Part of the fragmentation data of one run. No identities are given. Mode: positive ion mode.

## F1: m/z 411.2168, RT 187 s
110.070 / 273
120.079 / 333
129.101 / 515
136.075 / 1000
139.041 / 294
143.119 / 294
146.058 / 434
148.074 / 255
160.074 / 255
161.066 / 256
195.080 / 349
197.128 / 301
199.106 / 345
200.131 / 275
221.099 / 255
228.105 / 280
233.096 / 412
237.125 / 250
250.118 / 414
251.098 / 308
267.109 / 267
409.208 / 415

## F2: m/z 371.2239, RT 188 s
110.069 / 560
120.080 / 665
124.074 / 250
129.099 / 391
130.048 / 280
130.066 / 262
130.090 / 308
133.085 / 270
136.075 / 273
144.078 / 270
159.089 / 318
175.085 / 259
181.069 / 323
203.079 / 403
210.074 / 263
214.106 / 1000
223.065 / 339
228.088 / 406
242.146 / 262
312.117 / 321
313.068 / 309
369.139 / 268

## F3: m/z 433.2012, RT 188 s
115.083 / 30
118.085 / 27
129.102 / 45
136.075 / 36
159.088 / 53
173.124 / 36
183.115 / 30
187.076 / 23
187.103 / 25
187.141 / 37
188.077 / 24
201.121 / 105
209.095 / 28
215.138 / 58
219.130 / 25
229.116 / 43
263.135 / 24
264.125 / 23
275.099 / 23
345.142 / 24
373.177 / 24
433.200 / 1000

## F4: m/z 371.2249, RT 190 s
120.080 / 271
121.066 / 164
129.065 / 246
130.062 / 251
130.084 / 163
133.083 / 354
136.075 / 211
149.064 / 189
157.073 / 322
158.057 / 298
169.132 / 191
175.084 / 486
194.075 / 195
196.144 / 721
197.128 / 309
214.107 / 1000
214.152 / 347
215.107 / 164
226.112 / 156
259.085 / 160
277.122 / 169
283.159 / 158

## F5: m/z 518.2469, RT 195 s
102.053 / 118
120.081 / 187
129.101 / 360
136.074 / 255
143.113 / 128
170.059 / 159
173.123 / 137
187.105 / 1000
188.107 / 233
195.108 / 172
209.091 / 213
221.091 / 121
229.149 / 190
231.091 / 132
244.125 / 125
247.109 / 209
259.093 / 173
263.136 / 136
274.109 / 183
298.136 / 122
350.134 / 145
516.185 / 118

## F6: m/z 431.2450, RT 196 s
110.070 / 244
118.085 / 222
120.080 / 239
129.100 / 243
132.099 / 468
143.115 / 830
156.071 / 204
157.130 / 962
159.072 / 203
171.112 / 344
173.128 / 762
183.111 / 494
185.123 / 348
187.068 / 297
187.103 / 260
197.125 / 378
201.119 / 840
229.115 / 1000
229.148 / 396
243.131 / 747
244.133 / 196
429.167 / 208

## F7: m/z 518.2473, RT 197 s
110.070 / 896
129.100 / 1000
136.075 / 574
157.130 / 472
159.089 / 644
166.090 / 434
173.126 / 582
187.104 / 962
197.125 / 458
201.084 / 464
201.119 / 547
202.119 / 458
209.092 / 595
215.138 / 440
229.155 / 475
233.040 / 453
242.070 / 458
243.129 / 437
246.117 / 429
258.105 / 453
313.080 / 469
314.100 / 493

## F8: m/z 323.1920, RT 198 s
96.044 / 473
120.079 / 368
130.084 / 988
133.061 / 235
136.069 / 375
145.062 / 286
159.085 / 346
163.087 / 428
166.155 / 333
175.084 / 315
176.113 / 251
177.052 / 263
179.114 / 360
180.101 / 521
182.087 / 480
209.122 / 282
225.120 / 263
229.049 / 255
231.100 / 290
249.141 / 237
279.123 / 269
323.192 / 1000

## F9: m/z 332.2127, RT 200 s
116.070 / 31
120.077 / 51
128.106 / 145
129.106 / 34
173.126 / 1000
174.128 / 80
195.074 / 38
223.072 / 143
224.077 / 34
268.101 / 35
269.080 / 32
314.104 / 42

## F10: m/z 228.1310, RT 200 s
120.079 / 45
143.070 / 40
153.056 / 53
154.063 / 466
155.062 / 95
156.078 / 41
158.094 / 45
179.058 / 41
180.062 / 41
181.073 / 1000
182.076 / 109
183.095 / 33
199.084 / 649
200.087 / 111
209.068 / 51

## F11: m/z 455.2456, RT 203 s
110.069 / 524
111.043 / 386
120.081 / 949
124.074 / 388
129.103 / 379
133.083 / 513
136.075 / 1000
155.071 / 540
169.083 / 365
169.135 / 352
173.128 / 446
183.112 / 388
197.126 / 393
206.081 / 359
209.129 / 384
214.152 / 402
215.139 / 533
229.154 / 678
236.099 / 361
439.149 / 446
453.178 / 361
453.210 / 354

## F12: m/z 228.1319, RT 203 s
117.052 / 45
124.070 / 41
127.052 / 96
130.067 / 41
133.096 / 41
136.069 / 47
143.072 / 46
145.019 / 63
153.053 / 109
154.064 / 465
155.067 / 99
156.062 / 47
167.073 / 43
168.081 / 71
169.071 / 45
180.064 / 90
181.074 / 1000
182.077 / 195
191.068 / 52
199.085 / 695
200.088 / 104
209.077 / 54

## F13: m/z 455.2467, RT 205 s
110.072 / 273
120.080 / 296
132.103 / 181
136.078 / 334
139.037 / 245
147.108 / 284
162.092 / 171
185.092 / 177
187.107 / 173
209.087 / 218
215.135 / 178
223.109 / 205
229.155 / 563
230.153 / 175
268.136 / 166
281.131 / 193
282.159 / 209
307.138 / 175
309.139 / 168
327.121 / 175
393.173 / 166
453.209 / 1000

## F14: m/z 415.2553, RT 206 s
110.071 / 222
120.081 / 604
129.104 / 293
133.086 / 1000
134.092 / 203
136.077 / 316
141.102 / 215
144.075 / 162
159.111 / 229
177.112 / 737
185.164 / 309
186.091 / 203
186.122 / 153
187.108 / 320
188.070 / 196
201.119 / 226
229.156 / 306
231.114 / 159
240.131 / 172
290.137 / 255
300.087 / 153
368.170 / 153

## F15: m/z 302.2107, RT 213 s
110.069 / 66
120.081 / 48
121.085 / 45
129.106 / 98
130.067 / 51
132.082 / 57
143.120 / 1000
144.122 / 89
159.093 / 74
160.078 / 308
169.072 / 50
171.094 / 56
171.116 / 62
180.103 / 80
188.073 / 57
210.128 / 43
240.104 / 48
243.116 / 45
256.113 / 43
257.097 / 117
257.136 / 52
300.129 / 47

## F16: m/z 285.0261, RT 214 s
92.052 / 175
108.047 / 977
109.050 / 64
120.083 / 43
130.019 / 150
132.016 / 55
156.015 / 1000
157.016 / 69
158.012 / 49
184.083 / 32

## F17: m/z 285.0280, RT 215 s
92.052 / 143
93.054 / 31
108.047 / 1000
109.050 / 56
130.019 / 117
132.017 / 41
133.104 / 45
156.015 / 860
157.016 / 53
158.011 / 37

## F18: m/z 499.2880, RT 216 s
111.046 / 429
116.073 / 206
120.082 / 185
129.106 / 183
130.088 / 148
133.089 / 279
136.080 / 265
137.061 / 162
155.075 / 293
157.135 / 158
173.133 / 166
186.093 / 191
187.146 / 182
197.135 / 166
199.184 / 307
201.104 / 165
201.125 / 155
210.086 / 207
243.127 / 159
254.162 / 168
488.256 / 159
497.247 / 1000

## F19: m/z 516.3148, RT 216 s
99.046 / 735
111.045 / 486
120.084 / 561
125.065 / 606
133.087 / 1000
136.077 / 657
155.076 / 628
169.099 / 466
173.086 / 521
175.100 / 499
177.117 / 806
180.106 / 710
186.093 / 430
187.146 / 672
188.076 / 459
195.126 / 595
215.142 / 853
226.125 / 555
230.084 / 784
243.127 / 454
247.117 / 432
499.284 / 706

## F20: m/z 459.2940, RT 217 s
117.095 / 52
122.104 / 50
130.089 / 80
133.089 / 1000
134.092 / 64
136.078 / 88
164.076 / 56
171.117 / 65
175.098 / 90
177.116 / 418
178.123 / 73
197.131 / 51
201.128 / 136
215.143 / 57
226.129 / 63
227.180 / 63
229.122 / 72
303.130 / 46
331.090 / 66
428.206 / 48
440.212 / 46
456.252 / 49

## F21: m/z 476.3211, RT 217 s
89.064 / 38
119.084 / 33
131.074 / 45
133.089 / 1000
134.094 / 64
136.077 / 30
175.101 / 34
177.117 / 630
178.118 / 31
180.105 / 48
221.145 / 91
230.090 / 31
230.119 / 80
239.152 / 47
283.183 / 53
309.197 / 40
371.238 / 52
459.293 / 172
460.298 / 81

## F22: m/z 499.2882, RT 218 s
99.045 / 173
102.057 / 123
120.084 / 121
129.108 / 160
132.096 / 125
136.078 / 133
141.103 / 136
155.074 / 141
156.017 / 154
159.100 / 116
164.071 / 140
173.097 / 151
187.113 / 167
195.117 / 137
223.162 / 123
225.134 / 178
240.144 / 116
241.087 / 140
296.066 / 129
310.122 / 120
433.116 / 122
497.250 / 1000

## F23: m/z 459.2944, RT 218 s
120.081 / 173
129.108 / 261
133.089 / 1000
136.079 / 414
143.125 / 186
144.072 / 168
148.117 / 213
173.133 / 252
177.117 / 274
185.171 / 222
187.077 / 171
199.189 / 183
201.129 / 294
215.142 / 175
229.125 / 199
229.160 / 301
263.109 / 168
279.145 / 168
284.114 / 165
305.115 / 167
312.166 / 172
331.092 / 211

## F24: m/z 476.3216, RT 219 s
109.029 / 114
120.084 / 213
129.104 / 206
130.094 / 157
133.089 / 1000
158.095 / 120
166.090 / 182
170.069 / 114
177.116 / 553
185.098 / 125
201.127 / 199
233.171 / 114
243.069 / 111
249.126 / 131
270.117 / 118
274.113 / 111
285.034 / 113
344.145 / 113
395.281 / 301
413.301 / 120
459.297 / 368
460.298 / 139

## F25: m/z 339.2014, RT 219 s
126.095 / 56
136.081 / 150
137.063 / 48
137.084 / 36
151.080 / 82
164.075 / 89
181.103 / 54
182.086 / 57
194.123 / 38
196.103 / 1000
197.087 / 305
198.090 / 37

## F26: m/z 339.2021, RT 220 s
126.095 / 84
136.080 / 210
137.064 / 33
137.086 / 51
151.080 / 69
163.092 / 33
164.076 / 95
165.060 / 39
181.103 / 43
182.087 / 59
194.124 / 41
196.103 / 1000
197.087 / 232

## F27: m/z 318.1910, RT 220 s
117.064 / 42
118.068 / 42
130.069 / 168
132.086 / 403
142.070 / 139
144.086 / 327
145.087 / 63
146.066 / 190
147.065 / 46
159.096 / 1000
160.079 / 61
160.099 / 147
164.075 / 39
170.065 / 245
171.070 / 52
188.077 / 466
189.082 / 99
202.096 / 43
205.104 / 70
206.105 / 48
243.158 / 44
301.163 / 51

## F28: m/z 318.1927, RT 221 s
115.057 / 83
120.087 / 85
130.069 / 224
131.073 / 65
132.087 / 537
133.090 / 89
136.081 / 110
141.106 / 59
142.070 / 153
144.085 / 396
146.066 / 338
159.097 / 866
160.079 / 59
160.100 / 126
161.111 / 57
164.076 / 157
170.067 / 241
188.078 / 1000
189.081 / 61
243.158 / 70
275.147 / 61
301.163 / 70

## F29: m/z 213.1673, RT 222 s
91.059 / 100
93.076 / 63
103.059 / 91
112.055 / 61
120.090 / 50
121.070 / 101
122.010 / 50
123.048 / 977
124.050 / 86
125.049 / 63
131.050 / 80
132.058 / 80
143.997 / 52
147.048 / 64
147.086 / 97
149.065 / 1000
150.069 / 126
165.096 / 316
166.101 / 75
175.084 / 60
193.092 / 73
210.025 / 54

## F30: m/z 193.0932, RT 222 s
91.056 / 112
95.053 / 184
98.069 / 117
103.061 / 112
105.075 / 232
107.053 / 190
107.073 / 113
111.000 / 113
119.089 / 115
121.067 / 175
123.049 / 1000
124.052 / 249
131.059 / 173
135.048 / 235
145.076 / 112
146.070 / 115
147.083 / 139
149.064 / 401
150.071 / 132
165.100 / 238
166.104 / 113
182.058 / 122

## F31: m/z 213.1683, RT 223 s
95.053 / 33
103.058 / 80
107.052 / 47
121.071 / 107
123.049 / 1000
124.053 / 157
132.061 / 41
137.066 / 45
147.085 / 61
148.091 / 35
149.065 / 702
150.069 / 113
151.082 / 52
157.072 / 30
165.098 / 179
166.101 / 42
166.129 / 42
175.081 / 41
193.095 / 68

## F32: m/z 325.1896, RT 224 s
122.064 / 34
126.097 / 50
136.081 / 543
137.085 / 63
164.077 / 1000
165.080 / 133
182.088 / 155

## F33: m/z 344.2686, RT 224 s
132.108 / 126
136.081 / 105
139.047 / 79
145.072 / 86
145.089 / 80
162.082 / 72
164.080 / 91
180.113 / 76
183.087 / 79
185.171 / 1000
185.202 / 82
186.177 / 107
189.099 / 86
199.186 / 218
216.108 / 80
231.180 / 149
239.079 / 145
245.195 / 264
256.060 / 73
267.071 / 197
300.119 / 90
302.136 / 92

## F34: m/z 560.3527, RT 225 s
99.049 / 324
111.050 / 393
125.065 / 168
133.092 / 1000
134.094 / 123
136.081 / 180
137.068 / 195
155.077 / 830
156.081 / 140
173.087 / 164
175.102 / 177
177.119 / 418
195.131 / 138
199.104 / 166
217.117 / 106
243.135 / 110
261.143 / 108
287.162 / 123
305.173 / 208
399.088 / 271
543.326 / 339
544.329 / 173

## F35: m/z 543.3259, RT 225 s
99.049 / 215
111.049 / 607
125.066 / 191
129.108 / 132
133.091 / 1000
137.065 / 131
155.076 / 487
173.091 / 235
177.119 / 346
182.089 / 156
187.115 / 318
187.152 / 287
195.131 / 174
199.108 / 271
215.147 / 191
217.116 / 161
229.164 / 398
261.143 / 146
287.159 / 176
305.174 / 154
461.323 / 147
541.282 / 184

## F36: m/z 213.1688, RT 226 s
93.070 / 52
103.058 / 78
107.056 / 57
108.087 / 63
121.070 / 183
122.077 / 60
123.050 / 1000
124.056 / 94
125.054 / 48
130.069 / 45
136.034 / 48
137.065 / 50
147.085 / 70
148.118 / 64
149.067 / 460
150.069 / 98
151.072 / 51
165.098 / 100
168.053 / 95
193.092 / 85
194.120 / 62
207.141 / 48

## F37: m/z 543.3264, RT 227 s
99.049 / 181
111.049 / 120
133.091 / 294
136.082 / 101
155.075 / 320
156.081 / 132
173.089 / 124
177.118 / 139
187.116 / 227
187.151 / 143
197.139 / 161
201.129 / 105
213.135 / 113
215.149 / 171
229.165 / 277
235.116 / 148
239.161 / 121
245.123 / 143
257.101 / 154
287.164 / 98
411.241 / 107
541.286 / 1000

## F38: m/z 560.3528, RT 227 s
111.047 / 205
124.080 / 230
126.096 / 187
130.092 / 155
133.092 / 490
136.080 / 262
155.078 / 177
156.083 / 185
164.078 / 975
175.105 / 162
177.117 / 191
182.088 / 1000
183.090 / 201
187.115 / 173
199.107 / 214
201.130 / 175
215.150 / 233
217.108 / 177
235.120 / 343
287.162 / 180
312.212 / 170
557.259 / 172

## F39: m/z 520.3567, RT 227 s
131.077 / 38
133.092 / 1000
134.095 / 87
136.081 / 37
175.103 / 45
177.119 / 576
178.122 / 61
221.149 / 126
235.117 / 32
265.178 / 54
283.190 / 31
309.204 / 33
415.272 / 42
459.301 / 34
503.328 / 196
504.335 / 56

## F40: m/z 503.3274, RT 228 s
110.073 / 69
119.076 / 64
120.088 / 119
133.091 / 1000
136.082 / 327
137.085 / 110
143.123 / 69
171.119 / 84
173.134 / 71
175.103 / 75
177.119 / 408
180.110 / 123
201.129 / 67
221.148 / 87
235.118 / 71
243.143 / 57
247.153 / 67
257.091 / 59
302.166 / 61
314.146 / 64
372.676 / 68
395.664 / 81

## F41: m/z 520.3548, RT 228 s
110.076 / 47
120.086 / 42
129.108 / 70
131.073 / 95
133.091 / 1000
134.095 / 135
136.082 / 72
156.018 / 40
159.097 / 46
163.040 / 41
175.104 / 56
177.118 / 729
178.123 / 53
215.142 / 56
219.129 / 48
221.146 / 151
235.117 / 41
247.119 / 63
265.177 / 70
361.163 / 50
503.325 / 178
504.329 / 54

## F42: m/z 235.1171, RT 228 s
115.062 / 74
118.071 / 276
120.084 / 89
131.077 / 92
132.072 / 65
145.082 / 348
146.089 / 167
147.097 / 477
148.098 / 130
161.114 / 169
162.117 / 99
163.090 / 78
173.078 / 361
174.083 / 216
175.087 / 96
189.109 / 245
191.088 / 1000
192.091 / 152
202.083 / 65
217.105 / 446
218.111 / 87
235.115 / 92

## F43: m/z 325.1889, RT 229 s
108.087 / 38
124.079 / 110
126.096 / 297
129.110 / 44
130.069 / 41
136.081 / 1000
137.065 / 288
137.082 / 141
138.069 / 43
148.079 / 37
154.092 / 49
164.077 / 723
165.005 / 54
165.063 / 131
166.057 / 35
168.105 / 44
182.088 / 344
183.088 / 42
200.098 / 75
222.119 / 71
267.074 / 60
323.207 / 52

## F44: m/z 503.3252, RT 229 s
120.085 / 341
129.108 / 387
133.092 / 738
136.080 / 1000
156.082 / 239
159.095 / 333
177.117 / 248
180.108 / 357
181.110 / 245
197.142 / 336
201.130 / 345
217.130 / 227
245.123 / 282
257.097 / 278
259.122 / 256
263.094 / 227
279.145 / 236
291.125 / 298
395.677 / 259
485.181 / 235
501.213 / 264
501.261 / 234

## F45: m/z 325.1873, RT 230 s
91.061 / 43
108.086 / 57
122.064 / 61
123.049 / 44
124.080 / 60
126.096 / 553
127.101 / 55
136.081 / 1000
137.065 / 274
137.084 / 83
138.068 / 48
164.076 / 787
165.005 / 70
165.063 / 109
168.106 / 46
182.088 / 425
183.086 / 52
200.098 / 52
222.120 / 62
237.046 / 71
308.156 / 46
323.208 / 50

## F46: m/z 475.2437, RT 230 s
102.061 / 30
133.093 / 46
153.060 / 38
156.083 / 27
163.079 / 29
173.132 / 52
180.111 / 46
197.133 / 29
201.131 / 29
206.092 / 32
243.144 / 44
254.088 / 29
263.183 / 36
267.088 / 43
322.147 / 26
405.204 / 26
411.213 / 27
414.203 / 27
438.193 / 28
457.233 / 27
473.293 / 30
475.244 / 1000

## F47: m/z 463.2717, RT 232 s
110.076 / 437
120.086 / 629
129.105 / 335
130.071 / 448
136.082 / 487
139.041 / 396
156.085 / 283
159.094 / 323
166.093 / 335
173.134 / 349
202.133 / 397
205.106 / 294
215.144 / 291
248.141 / 283
263.150 / 1000
264.148 / 455
272.107 / 390
285.135 / 348
295.141 / 412
321.154 / 294
331.098 / 351
461.248 / 342

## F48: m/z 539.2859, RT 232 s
101.074 / 78
110.071 / 75
116.072 / 56
120.085 / 97
136.081 / 122
141.107 / 65
150.063 / 51
178.088 / 52
180.109 / 116
201.129 / 72
203.118 / 61
208.078 / 57
211.148 / 72
218.123 / 59
226.129 / 80
283.157 / 49
297.165 / 94
301.127 / 59
481.279 / 135
482.283 / 49
537.262 / 55
539.288 / 1000

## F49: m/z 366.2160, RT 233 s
103.059 / 83
110.073 / 37
120.085 / 948
121.088 / 55
124.080 / 36
130.070 / 51
144.086 / 234
146.102 / 51
156.084 / 48
160.082 / 37
162.097 / 327
166.095 / 39
173.136 / 51
187.117 / 36
188.077 / 40
190.096 / 42
194.121 / 39
207.120 / 1000
208.122 / 210
235.116 / 38
279.175 / 51
305.120 / 37

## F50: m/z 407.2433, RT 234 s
107.055 / 149
110.074 / 155
120.084 / 1000
150.092 / 196
166.095 / 155
180.107 / 166
186.096 / 279
195.085 / 144
197.139 / 156
204.107 / 222
211.088 / 172
214.166 / 166
216.133 / 149
231.073 / 156
231.120 / 485
232.117 / 143
237.129 / 166
245.128 / 149
249.135 / 324
263.185 / 191
293.135 / 154
405.191 / 163

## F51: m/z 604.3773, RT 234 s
99.048 / 249
111.048 / 290
125.064 / 200
131.075 / 138
133.090 / 1000
137.065 / 279
155.076 / 773
173.086 / 291
175.102 / 209
177.118 / 730
195.130 / 126
199.103 / 137
203.149 / 238
221.151 / 140
243.132 / 175
244.138 / 260
261.142 / 207
287.157 / 178
305.170 / 228
349.199 / 147
587.349 / 809
588.352 / 220

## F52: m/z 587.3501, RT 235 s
99.048 / 319
111.049 / 310
125.064 / 312
131.076 / 101
133.090 / 1000
137.064 / 132
151.101 / 110
155.075 / 812
173.085 / 244
175.104 / 119
177.118 / 466
195.129 / 79
199.103 / 156
217.111 / 107
229.129 / 73
239.161 / 123
243.131 / 108
261.139 / 90
287.159 / 104
331.186 / 130
349.197 / 81
587.353 / 122

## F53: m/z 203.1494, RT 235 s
91.058 / 141
103.058 / 105
104.065 / 171
105.074 / 128
115.057 / 209
117.074 / 120
119.090 / 905
120.091 / 180
128.066 / 273
129.074 / 477
130.075 / 77
131.090 / 225
142.084 / 151
143.091 / 200
144.098 / 781
145.101 / 97
155.092 / 77
157.107 / 100
158.082 / 87
159.122 / 1000
160.126 / 205
187.100 / 71

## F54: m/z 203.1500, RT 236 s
91.059 / 88
91.073 / 48
103.058 / 45
104.065 / 45
105.074 / 69
115.059 / 78
117.074 / 144
119.090 / 1000
120.094 / 96
127.057 / 52
128.066 / 123
129.074 / 293
130.078 / 98
131.091 / 102
133.106 / 72
142.081 / 83
143.088 / 74
144.099 / 354
157.108 / 48
159.122 / 568
160.126 / 62
195.109 / 46

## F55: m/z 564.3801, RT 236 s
131.075 / 49
133.091 / 1000
134.094 / 97
175.103 / 80
177.118 / 645
178.121 / 59
221.145 / 92
265.172 / 56
309.200 / 35
459.291 / 30
503.328 / 43
547.352 / 216
548.359 / 50
564.379 / 30

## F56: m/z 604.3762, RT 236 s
99.047 / 151
110.074 / 112
111.047 / 119
115.079 / 350
131.075 / 104
133.091 / 427
155.074 / 247
159.123 / 287
177.116 / 139
180.108 / 163
203.150 / 1000
204.152 / 212
221.159 / 713
222.165 / 105
244.137 / 203
249.159 / 141
267.166 / 131
285.176 / 149
303.189 / 124
399.080 / 159
543.319 / 125
587.347 / 189

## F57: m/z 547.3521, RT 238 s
120.086 / 114
130.093 / 91
131.073 / 167
133.090 / 1000
136.081 / 154
148.066 / 99
159.088 / 98
168.106 / 77
169.100 / 77
175.106 / 90
177.118 / 496
180.109 / 236
215.146 / 127
221.144 / 115
227.118 / 121
245.190 / 121
353.185 / 101
355.148 / 79
372.166 / 101
378.202 / 88
466.228 / 79
545.222 / 81

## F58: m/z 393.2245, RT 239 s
103.058 / 265
120.085 / 1000
129.109 / 233
138.094 / 209
141.107 / 223
155.122 / 420
165.059 / 287
167.093 / 211
168.107 / 215
170.031 / 217
175.125 / 214
179.080 / 246
180.108 / 489
183.117 / 227
194.036 / 211
200.146 / 531
206.086 / 262
220.104 / 215
235.115 / 247
279.162 / 227
348.158 / 261
391.150 / 223

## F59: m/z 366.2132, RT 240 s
112.084 / 197
120.085 / 730
121.088 / 323
128.110 / 240
133.071 / 336
143.093 / 191
147.049 / 197
147.117 / 181
148.082 / 218
157.106 / 185
166.095 / 219
168.104 / 267
173.134 / 1000
174.063 / 215
176.076 / 247
180.107 / 326
181.054 / 268
202.090 / 187
207.115 / 288
214.157 / 190
348.167 / 188
364.230 / 232

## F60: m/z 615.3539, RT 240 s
157.102 / 270
167.086 / 503
173.134 / 156
185.097 / 616
186.101 / 84
201.129 / 533
202.131 / 105
203.144 / 238
229.124 / 150
252.180 / 72
270.191 / 54
280.173 / 406
281.176 / 64
290.179 / 109
298.184 / 290
326.180 / 78
369.223 / 90
387.236 / 1000
388.238 / 233
395.205 / 129
413.213 / 106
508.290 / 68

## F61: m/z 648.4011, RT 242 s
99.047 / 200
111.047 / 161
125.064 / 106
131.074 / 101
133.090 / 1000
137.064 / 98
155.074 / 591
173.086 / 221
175.101 / 175
177.117 / 472
195.127 / 105
199.103 / 150
221.145 / 114
239.157 / 101
243.127 / 101
261.139 / 121
287.157 / 117
305.168 / 144
349.198 / 119
631.374 / 454
632.375 / 203
648.400 / 154

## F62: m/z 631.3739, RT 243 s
99.048 / 321
111.047 / 341
125.065 / 132
129.057 / 84
131.074 / 154
133.090 / 1000
134.093 / 149
137.064 / 187
155.075 / 827
156.081 / 108
173.085 / 306
175.102 / 184
177.117 / 406
195.126 / 154
199.103 / 250
239.156 / 92
243.127 / 88
261.141 / 134
287.158 / 157
305.167 / 147
331.183 / 93
631.370 / 157

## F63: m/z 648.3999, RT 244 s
99.046 / 234
111.048 / 198
125.065 / 135
129.058 / 140
131.073 / 143
133.089 / 1000
155.073 / 578
173.086 / 223
175.102 / 182
177.116 / 605
195.126 / 141
199.103 / 218
217.115 / 141
221.144 / 208
239.156 / 128
243.130 / 199
261.142 / 145
287.156 / 202
305.166 / 167
331.186 / 111
631.371 / 446
632.374 / 226

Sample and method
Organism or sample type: Homo sapiens
Acquired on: maXis
Study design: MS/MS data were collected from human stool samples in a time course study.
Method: maXis instrument, MS/MS
Material: stool
Project: Human Stool Study from Human Stool
Tags: Human, Time Course, Stool
